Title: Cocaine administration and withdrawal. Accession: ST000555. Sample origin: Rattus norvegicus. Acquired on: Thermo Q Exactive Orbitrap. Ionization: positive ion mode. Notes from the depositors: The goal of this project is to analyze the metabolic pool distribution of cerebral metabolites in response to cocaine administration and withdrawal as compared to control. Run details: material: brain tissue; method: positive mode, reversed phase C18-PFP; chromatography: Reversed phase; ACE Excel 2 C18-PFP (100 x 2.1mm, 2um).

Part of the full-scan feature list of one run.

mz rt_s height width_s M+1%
506.4 172 6.4e5 2 -
789.4 172 4.8e5 3 60
474.2 172 2.5e5 3 -
674.7 172 2.5e5 3 -
667.0 172 1.9e5 2 33
570.6 172 1.4e5 2 -
793.1 172 5.5e5 3 -
592.0 172 1.6e5 2 -
571.1 172 1.3e5 2 -
634.9 172 4.4e5 4 -
95.9 172 2.7e5 11 -
972.9 173 5.0e5 6 -
624.3 173 2.1e5 3 -
973.3 173 3.2e5 4 -
811.2 173 2.6e5 3 -
810.9 174 2.7e5 4 26
900.3 174 1.4e5 3 82
244.1 174 8.8e6 2 14
246.1 174 8.1e6 2 10
818.4 174 2.2e6 2 -
655.0 174 1.2e6 3 5
546.0 174 4.1e5 2 -
675.8 174 3.9e5 3 11
488.6 174 1.5e5 2 33
540.8 174 1.4e5 3 -
375.2 174 1.2e5 3 35
818.9 174 1.1e6 3 11
818.0 174 7.9e5 2 -
877.1 174 3.7e5 3 -
878.2 174 3.6e5 2 -
197.1 175 2.3e5 2 -
196.0 175 2.8e5 6 -
642.0 175 2.2e5 3 -
647.6 175 1.5e5 2 66
195.2 175 1.2e5 4 -
702.4 176 2.1e6 2 -
585.5 176 4.5e5 3 -
701.8 176 3.0e5 2 -
877.5 176 1.8e6 3 -
599.6 176 3.0e6 3 -
